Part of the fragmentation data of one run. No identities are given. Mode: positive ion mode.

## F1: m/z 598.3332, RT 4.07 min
strong (>30%): 301.0670
medium (5-30%): 129.1009 136.0741 157.1324 226.1158 302.0700 389.1782 506.2747 506.7740 549.2801 549.7847
weak (<5%): 132.0992 198.1221 303.0727

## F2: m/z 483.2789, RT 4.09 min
strong (>30%): 183.1456 215.1354
medium (5-30%): 70.0658 86.0949 129.1005 136.0722 195.1095 211.1389 216.1391 294.1750 308.1917 391.2307 409.2381 426.2668

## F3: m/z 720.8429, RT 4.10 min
strong (>30%): 136.0729 148.0579 187.1048 261.1400 613.7962 614.2991
medium (5-30%): 86.0953 188.1084 215.1001 469.7341 470.2346 483.7290 540.2729 614.8002

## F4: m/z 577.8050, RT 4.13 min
strong (>30%): 86.0955 132.0994 136.0731 197.1254 242.1460 243.1302 275.1454 490.2706
medium (5-30%): 84.0435 101.0696 102.0536 240.0942 260.1562 354.1605

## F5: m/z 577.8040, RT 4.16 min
strong (>30%): 86.0954 102.0530 132.0993 136.0727 197.1253 242.1457 243.1299 275.1455 490.2692
medium (5-30%): 84.0434 101.0689 129.1000 240.0926 303.1399

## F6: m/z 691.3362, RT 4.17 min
strong (>30%): 129.0999 186.1198 216.1191 217.1290 221.1236 227.0992 245.1231 269.1450 279.1284 297.1386 326.1650 649.3152 649.8160 664.3211

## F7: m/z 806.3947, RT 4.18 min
strong (>30%): 245.1089 489.2257
medium (5-30%): 120.0783 217.1292 219.1447 246.1120 247.1388 316.1596 318.1751 392.1760 490.2287 560.2616 562.2913 806.3944

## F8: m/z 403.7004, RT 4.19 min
strong (>30%): 120.0783 219.1448 245.1093 247.1392
medium (5-30%): 70.0647 121.0813 141.0991 169.0939 217.1292 220.1480 246.1121 248.1425 300.1651 318.1754

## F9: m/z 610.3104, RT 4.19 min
strong (>30%): 129.0995 217.1292 227.0982 245.1238 326.1650 403.2004 525.2592 525.7607
medium (5-30%): 120.0782 143.1148 171.1093 186.1200 333.1747 480.2365

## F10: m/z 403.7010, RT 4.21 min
strong (>30%): 120.0783 219.1452 245.1101
medium (5-30%): 70.0648 121.0817 141.0997 169.0948 217.1297 220.1480 246.1138 247.1401 300.1647 318.1761
weak (<5%): 248.1437

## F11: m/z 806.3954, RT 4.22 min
strong (>30%): 245.1092 489.2262
medium (5-30%): 120.0785 217.1300 219.1450 246.1123 247.1394 316.1602 318.1756 392.1769 490.2297 560.2618 562.2927 806.3956

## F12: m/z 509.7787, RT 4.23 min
strong (>30%): 158.1150 360.2180 507.2841
medium (5-30%): 86.0953 112.0846 115.0842 120.0788 159.1175 175.1149 186.1089 305.1552 306.1571 342.2074 361.2227

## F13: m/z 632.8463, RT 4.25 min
strong (>30%): 155.0790 169.1301 181.0941 199.1042 209.0893 227.0978 230.1096 280.1609
medium (5-30%): 116.0682 185.1622 197.1254 337.2180 393.2389 399.1976

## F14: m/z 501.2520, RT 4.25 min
strong (>30%): 120.0786 217.1296 219.1455
medium (5-30%): 121.0823 129.0998 141.0999 169.0943 186.1207 199.1045 227.0987 245.1245 247.1398 326.1660 461.2647

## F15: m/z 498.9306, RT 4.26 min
strong (>30%): 120.0786 219.1453
medium (5-30%): 121.0820 129.0997 141.0993 169.0940 186.1201 199.1043 217.1299 227.0988 245.1240 247.1398 326.1655 461.2646

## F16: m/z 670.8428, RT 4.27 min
strong (>30%): 86.0952 129.0997 136.0734 157.1310 173.1249 201.1199 226.1148 389.1758 405.7220 634.3214
medium (5-30%): 185.1248 226.1505 284.1343 406.2237

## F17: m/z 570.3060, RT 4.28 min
strong (>30%): 120.0786 217.1299 219.1452 227.0986 247.1398
medium (5-30%): 121.0820 129.0995 141.0994 169.0942 186.1203 199.1044 220.1482 245.1243 326.1654

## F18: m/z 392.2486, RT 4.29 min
strong (>30%): 120.0785
medium (5-30%): 86.0955 121.0816 233.1607 245.1816
weak (<5%): 103.0524 132.0988 234.1636 261.1552

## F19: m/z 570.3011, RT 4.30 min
strong (>30%): 120.0781 217.1294 219.1448 227.0986
medium (5-30%): 121.0812 129.0997 141.0994 169.0940 186.1200 199.1047 220.1484 245.1244 247.1400 326.1653

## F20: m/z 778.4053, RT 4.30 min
strong (>30%): 136.0731 181.0946 249.1553 258.1037 277.1498 292.1243 371.1866 406.1912 421.1654 423.2170 534.2474 647.3295 778.4165
medium (5-30%): 619.3357

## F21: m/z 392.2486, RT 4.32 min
strong (>30%): 120.0788
medium (5-30%): 86.0954 121.0818 136.0734 233.1611 249.1556
weak (<5%): 84.0443 103.0539 132.0994 137.0758 234.1645 245.1809 261.1553 277.1505

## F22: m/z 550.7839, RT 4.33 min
strong (>30%): 136.0731 230.1098 337.2184
medium (5-30%): 155.0788 183.1457 213.0834 217.1299 231.1131 235.1398 245.1244 252.1301 263.1347 365.2130 399.1966

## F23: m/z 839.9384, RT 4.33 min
strong (>30%): 213.1563 244.1251
medium (5-30%): 136.0733 147.0733 185.1617 217.1297 245.1267 376.2175 652.3333 652.8359 733.8619 734.3665 816.4258 839.9390

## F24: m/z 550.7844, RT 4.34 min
strong (>30%): 136.0732 230.1097 337.2184
medium (5-30%): 70.0648 155.0784 183.1465 213.0835 217.1297 231.1123 235.1405 245.1242 252.1301 263.1350 365.2137

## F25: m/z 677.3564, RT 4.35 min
strong (>30%): 120.0786 217.1301 219.1454 245.1245 247.1400 263.1345 360.1860 431.2228
medium (5-30%): 169.0945 218.1333 246.1275 316.1606 318.1761 361.1894

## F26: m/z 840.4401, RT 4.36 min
strong (>30%): 213.1562 244.1255
medium (5-30%): 136.0735 147.0734 185.1615 217.1286 245.1249 376.2182 652.3328 652.8359 733.8636 734.3643 816.4230 840.4402

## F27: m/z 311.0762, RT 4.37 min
strong (>30%): 108.0427 156.0087 156.0742
medium (5-30%): 92.0479 154.0582 155.0659 157.0769 173.0555 218.0191 245.0990 311.0763
weak (<5%): 127.0481 141.0503 230.0758

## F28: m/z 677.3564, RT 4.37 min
strong (>30%): 120.0790 169.0941 217.1299 219.1458 245.1246 247.1400 263.1344 316.1608 360.1866
medium (5-30%): 213.1205 246.1272 318.1764 361.1897 431.2220

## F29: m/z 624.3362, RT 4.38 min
strong (>30%): 622.0201
medium (5-30%): 183.1100 201.1203 229.1149 539.9988
weak (<5%): 86.0956 202.1235 211.1055 228.1310 244.0888 322.1820 435.2646 477.9808 558.0094

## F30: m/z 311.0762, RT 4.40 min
strong (>30%): 108.0426 156.0091 156.0742
medium (5-30%): 92.0483 154.0590 155.0655 157.0759 173.0552 218.0191 245.1001 311.0758
weak (<5%): 127.0479 141.0516 230.0750

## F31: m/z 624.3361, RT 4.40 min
strong (>30%): 622.0198
medium (5-30%): 201.1202 539.9987
weak (<5%): 86.0954 129.0999 183.1098 229.1157 393.9647 413.9695 455.9786 475.9882 477.9821 540.9958 558.0081

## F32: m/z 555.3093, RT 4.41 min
strong (>30%): 120.0787 233.1611 261.1552 295.1612
medium (5-30%): 86.0958 121.0816 129.1000 136.0732 182.0782 199.1768 227.1727 234.1638 262.1584 374.2378

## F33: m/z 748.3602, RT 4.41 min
strong (>30%): 183.1459 211.1405 415.2275
medium (5-30%): 104.0518 136.0734 185.0892 203.0997 205.0938 316.1274 318.1763 416.2320 431.1906 546.2676 748.3615

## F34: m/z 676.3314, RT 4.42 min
strong (>30%): 263.1349
medium (5-30%): 70.0648 104.0517 120.0788 129.0995 166.0834 181.0943 217.1301 226.1516 245.1239 264.1375 376.1644 389.2120 676.3304

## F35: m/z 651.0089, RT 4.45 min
strong (>30%): 120.0787 217.1297 219.1453 227.0990 247.1399
medium (5-30%): 121.0820 129.1002 141.0994 169.0942 199.1044 220.1485 245.1247 248.1435 326.1660

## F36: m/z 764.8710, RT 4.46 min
strong (>30%): 129.1005 217.1294 219.1458 245.1243 247.1392 264.1183 297.1550 326.1656 327.1658 345.1753 722.8511 723.3507 737.8547 738.3560

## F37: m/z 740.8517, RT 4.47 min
strong (>30%): 263.1349
medium (5-30%): 129.0999 166.0835 167.0800 185.0893 217.1299 226.1514 233.0914 245.1240 261.0863 264.1378 610.8116 611.3150 714.3738

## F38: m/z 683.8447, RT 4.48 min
strong (>30%): 120.0786 217.1297 219.1453 247.1396
medium (5-30%): 129.0997 169.0941 227.0986 245.1241 318.1758 326.1661 480.2379 525.2595 560.7778 561.2794

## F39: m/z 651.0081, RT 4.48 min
strong (>30%): 120.0784 217.1302 219.1448 227.0981 247.1392
medium (5-30%): 121.0823 129.1002 141.0999 169.0946 186.1194 199.1043 220.1475 245.1242 326.1668

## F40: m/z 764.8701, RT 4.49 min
strong (>30%): 120.0787 129.1001 217.1287 219.1445 227.0996 244.1260 245.1239 247.1388 264.1190 326.1656 327.1640 345.1756 373.1679 737.8524

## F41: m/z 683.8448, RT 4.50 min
strong (>30%): 120.0785 217.1297 219.1452 227.0985 247.1395 326.1657
medium (5-30%): 129.0996 169.0942 220.1482 245.1242 318.1757 480.2377 525.2601 560.7774

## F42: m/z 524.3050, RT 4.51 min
strong (>30%): 136.0730 249.1555
medium (5-30%): 86.0954 137.0762 240.0944 250.1585 258.1039 271.1724 277.1506 288.1985 371.1872 401.2809 514.3630
weak (<5%): 119.0472

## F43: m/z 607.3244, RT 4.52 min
strong (>30%): 230.1095
medium (5-30%): 136.0731 155.0787 183.1463 185.1616 213.0836 213.1560 217.1298 231.1124 245.1242 252.1302 337.2181 365.2131 399.1965

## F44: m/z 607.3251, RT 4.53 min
strong (>30%): 230.1096 337.2183
medium (5-30%): 70.0647 136.0734 155.0790 183.1463 185.1614 213.0836 213.1560 217.1302 231.1127 245.1243 252.1304 365.2127

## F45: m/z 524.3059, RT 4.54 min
strong (>30%): 136.0727
medium (5-30%): 86.0955 119.0459 137.0768 240.0933 249.1552 250.1575 258.1037 271.1717 277.1508 288.1995 371.1891 401.2817 514.3643

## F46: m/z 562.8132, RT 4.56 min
strong (>30%): 171.1469 199.1413 245.1099 342.1764
medium (5-30%): 70.0653 120.0790 195.1102 217.1306 246.1133 358.2068 427.2640 455.2588 472.2859 555.3232

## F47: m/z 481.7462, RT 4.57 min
strong (>30%): 120.0795 217.1308 227.1004 245.1236
medium (5-30%): 121.0816 143.1160 169.0939 199.1051 223.1036 224.1092 228.1026 326.1665 374.1642 471.2184

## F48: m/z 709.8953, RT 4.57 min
strong (>30%): 86.0951 120.0780 129.0997 216.1313 315.1960 428.2808
medium (5-30%): 136.0725 205.0952 217.1302 226.1158 230.1109 245.1828 304.1613 679.3714

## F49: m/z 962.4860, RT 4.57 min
strong (>30%): 326.1672 548.2636 792.3834 962.4880
medium (5-30%): 227.0997 245.1240 268.1601 471.2177 473.2316 549.2676 570.2839 740.3889 741.3899 793.3834

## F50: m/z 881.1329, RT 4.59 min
strong (>30%): 116.0685 136.0730 185.1621 213.1560 217.1157 230.1100 308.1928 340.1567 391.2281 409.2370 537.2951 638.3405 639.3438 753.4052

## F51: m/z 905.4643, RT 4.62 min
strong (>30%): 326.1660 491.2429 735.3603 736.3630 905.4636
medium (5-30%): 217.1299 227.0988 245.1242 268.1611 471.2168 492.2460 570.2845 737.3673 740.3864

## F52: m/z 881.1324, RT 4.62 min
strong (>30%): 116.0675 129.1002 136.0734 185.1627 213.1562 217.1152 226.1151 308.1911 340.1573 391.2269 409.2369 537.2941 638.3415 753.4058

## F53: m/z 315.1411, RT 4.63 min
strong (>30%): 120.0793
medium (5-30%): 72.0777 103.0528 121.0815 149.0572 221.0904 228.0969 230.0938 239.0662 244.0943 253.0970 255.0686 286.1098 301.0805

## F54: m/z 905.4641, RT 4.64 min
strong (>30%): 227.0987 326.1663 491.2427 735.3604 736.3635 905.4642
medium (5-30%): 217.1298 245.1242 265.1501 268.1609 471.2173 492.2456 570.2848 740.3873

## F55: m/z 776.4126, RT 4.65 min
strong (>30%): 245.1093 583.3151
medium (5-30%): 197.1257 230.1094 246.1132 296.1915 331.1579 342.1747 455.2563 584.3181 626.3417 707.3959 725.4085 726.4109

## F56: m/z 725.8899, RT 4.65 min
strong (>30%): 245.1094
medium (5-30%): 197.1266 230.1108 246.1115 296.1923 342.1744 355.1549 395.2573 455.2587 525.2934 583.3146 584.3164 606.3502 624.3608

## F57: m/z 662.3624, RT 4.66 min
strong (>30%): 245.1094
medium (5-30%): 246.1119 296.1913 297.1825 298.1711 342.1755 355.1553 397.2389 398.2428 455.2582 496.3068 497.3075 583.3133 584.3176

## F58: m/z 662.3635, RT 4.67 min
strong (>30%): 245.1098
medium (5-30%): 199.1055 246.1125 296.1928 298.1712 342.1760 369.2440 397.2393 398.2426 455.2581 496.3072 497.3106 583.3169 584.3174

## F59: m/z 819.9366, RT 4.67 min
strong (>30%): 244.1254
medium (5-30%): 129.0999 136.0724 147.0744 213.1570 226.1153 245.1270 337.2197 365.2121 609.3343 736.3890 736.8874
weak (<5%): 299.1308 355.1556

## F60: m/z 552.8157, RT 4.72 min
strong (>30%): 136.0732 193.0940 221.0884
medium (5-30%): 86.0955 194.0965 215.1353 243.1301 258.1039 271.1718 288.1985 334.1711 371.1868 401.2813 514.3638

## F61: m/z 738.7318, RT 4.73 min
strong (>30%): 229.1506 326.2023
medium (5-30%): 129.0999 136.0727 185.1618 213.1560 217.1299 226.1153 230.1535 245.1245 261.1549 327.2048 340.1559 453.2391

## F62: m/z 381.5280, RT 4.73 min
strong (>30%): 136.0728
medium (5-30%): 86.0954 119.0463 137.0765 193.0926 253.1602 254.1305 288.1983 301.1138 375.1914 375.6924
weak (<5%): 246.0917 263.1335 310.1366

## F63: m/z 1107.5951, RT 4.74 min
strong (>30%): 326.2024 1104.6254 1105.6288
medium (5-30%): 229.1512 327.2054 944.4962 944.9963 1107.5959
weak (<5%): 213.1564 340.1562 453.2380 778.4329 887.9567 945.4998

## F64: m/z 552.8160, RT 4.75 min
strong (>30%): 136.0733 193.0940 221.0884
medium (5-30%): 86.0955 194.0972 215.1359 243.1301 258.1041 271.1722 288.1980 371.1870 401.2820 514.3640 529.3387

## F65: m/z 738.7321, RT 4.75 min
strong (>30%): 229.1511 326.2026
medium (5-30%): 86.0952 129.1000 136.0727 185.1617 213.1558 217.1308 226.1151 230.1546 245.1252 261.1173 327.2053 340.1566

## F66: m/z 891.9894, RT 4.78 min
strong (>30%): 136.0733 181.0941 292.1241 342.2331 421.1655 681.4084 891.9886
medium (5-30%): 169.1309 197.1253 211.1402 275.0989 422.1682 681.9090 730.3677

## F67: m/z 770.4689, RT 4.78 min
strong (>30%): 473.2688
medium (5-30%): 199.1403 229.1503 326.2030 376.2170 474.2711 768.9351 770.4646
weak (<5%): 171.1479 217.1301 245.1240 360.1875 475.2774 572.3360

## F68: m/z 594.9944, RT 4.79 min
strong (>30%): 136.0731 181.0955 292.1244
medium (5-30%): 70.0652 86.0951 120.0781 129.0997 132.0992 169.1302 183.1469 197.1249 219.1457 275.1027 421.1662

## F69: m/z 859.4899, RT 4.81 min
strong (>30%): 169.1305 230.1093 258.1040 730.9414 731.4418 850.4836 850.9854 859.4900
medium (5-30%): 197.1251 231.1665 437.1967 441.3004 615.8617 851.4875

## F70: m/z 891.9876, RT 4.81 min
strong (>30%): 136.0730 169.1308 181.0934 197.1244 245.1098 292.1250 342.2339 421.1642 489.2283 681.4069 891.9868
medium (5-30%): 390.1965 681.9095 730.3622

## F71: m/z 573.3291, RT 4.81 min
strong (>30%): 86.0951 169.1303 197.1253 212.0993 230.1095 231.1668 240.0930 258.1043 510.7959
medium (5-30%): 167.0786 183.1468 195.0721 338.1304 437.1978

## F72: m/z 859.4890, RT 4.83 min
strong (>30%): 169.1300 197.1246 230.1092 231.1663 258.1037 437.1963 441.2999 615.8597 730.9393 731.4416 850.4826 850.9843 859.4878
medium (5-30%): 616.3629

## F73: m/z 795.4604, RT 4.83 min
strong (>30%): 231.1659 280.1604 441.2995 795.4598
medium (5-30%): 183.1456 199.1040 209.0879 211.1402 227.0980 326.1653 393.2428 439.2477 680.3800 680.8820

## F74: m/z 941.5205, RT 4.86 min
strong (>30%): 136.0727 292.1235 421.1644 941.5201
medium (5-30%): 181.0934 231.1655 441.2996 730.3641 730.9396 731.4410 825.9390 826.4401 882.4797 882.9819

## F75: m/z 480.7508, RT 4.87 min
strong (>30%): 136.0727
medium (5-30%): 70.0642 119.0474 137.0754 147.0419 169.1302 181.0925 227.0977 275.0965 292.1227 293.1254 421.1650 457.7245 458.2248

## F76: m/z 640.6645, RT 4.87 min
strong (>30%): 136.0730 181.0939
medium (5-30%): 86.0954 137.0750 147.0408 169.1312 275.0979 292.1241 421.1652
weak (<5%): 182.0972 230.1110 231.1655 258.0720 293.1276

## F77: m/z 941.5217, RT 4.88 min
strong (>30%): 136.0731 292.1242 421.1649 941.5202
medium (5-30%): 181.0939 231.1662 422.1677 441.3003 730.3649 730.9406 731.4424 825.9404 826.4407 882.9825

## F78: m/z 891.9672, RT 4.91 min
strong (>30%): 227.0986 230.1100 296.1918 326.1658 331.1559 475.2143 583.3152 626.3413 707.3979 725.4077 726.4117
medium (5-30%): 395.2592 455.2585 584.3188

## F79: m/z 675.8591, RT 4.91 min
strong (>30%): 110.0703 129.1000 136.0730 223.1520 227.0985 251.1441 361.1923 376.1837 411.7210 412.2210 425.7168 514.3617 642.4227 675.8569

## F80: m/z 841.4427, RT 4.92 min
strong (>30%): 227.0987 296.1915 326.1659 395.2590 475.2142 525.2965 583.3150 606.3524 624.3616 625.3635
medium (5-30%): 199.1043 409.2009 476.2186 584.3174

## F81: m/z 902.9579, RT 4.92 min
strong (>30%): 227.0980 230.1092 296.1922 326.1657 331.1563 395.2594 475.2132 583.3167 626.3421 725.4083 726.4095 900.4714 900.8082 901.1436

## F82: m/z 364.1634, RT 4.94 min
strong (>30%): 120.0788 326.1391
medium (5-30%): 103.0528 121.0821 222.0968 317.1363
weak (<5%): 171.0758 228.0985 262.1171 284.1291 285.1223 319.0903 340.1396 349.1436

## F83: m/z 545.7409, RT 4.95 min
strong (>30%): 120.0785 358.1535 399.6739 400.1744 413.6700 545.7412
medium (5-30%): 335.1502 358.6560 400.6754 414.1697 422.6748 423.1750 472.2087 472.7102

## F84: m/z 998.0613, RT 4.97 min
strong (>30%): 245.1092 249.1552 258.1042 405.2078 534.2466 998.0586
medium (5-30%): 183.1450 211.1394 277.1513 296.1932 441.3018 583.3130 827.4122 843.4484

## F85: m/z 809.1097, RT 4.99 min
strong (>30%): 245.1089 566.3220 583.3136
medium (5-30%): 120.0775 136.0741 169.1310 197.1243 226.1135 342.1738 453.2380 455.2570 472.2841 584.3210 638.3432

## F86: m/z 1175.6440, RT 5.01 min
strong (>30%): 231.1658 428.2796 441.2995 730.9398 731.4420 864.7967 902.4894 1079.9023 1080.2371 1080.5714 1080.9065 1094.6549 1151.6759 1152.6727

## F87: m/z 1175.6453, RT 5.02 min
strong (>30%): 231.1662 428.2786 441.2992 730.9393 731.4399 815.7720 902.4902 902.8237 1079.9022 1080.2362 1080.5719 1080.9044 1151.6727 1152.6768

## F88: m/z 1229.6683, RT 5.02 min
strong (>30%): 441.2994 643.3647 681.8981 682.4005 730.9401 731.4423 974.1844 1011.8790 1151.6031 1151.6747 1151.9323 1152.2666 1152.6064 1229.6663

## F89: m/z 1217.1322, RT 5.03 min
strong (>30%): 714.8680 715.3690 715.8710
medium (5-30%): 197.1254 245.1076 296.1912 395.2578 583.3137 638.3396 716.3728 728.3828 1032.5918 1202.1138 1202.6088

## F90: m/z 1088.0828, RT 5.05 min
strong (>30%): 326.2015 714.8696 715.3710
medium (5-30%): 197.1252 213.1564 229.1509 296.1917 327.2048 340.1555 453.2386 638.3390 715.8708 716.3739 944.9940

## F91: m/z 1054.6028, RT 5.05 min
strong (>30%): 292.1236 647.3285 1054.6024
medium (5-30%): 136.0730 199.1771 227.1713 390.2317 421.1650 441.3009 518.2884 534.2474 648.3322 939.5223 956.5296

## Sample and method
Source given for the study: food metagenome
Mass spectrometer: maXis
Material: food
Method: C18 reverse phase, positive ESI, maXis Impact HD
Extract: ethanol-water
Project: GFOP - Food - Plate1-26;28
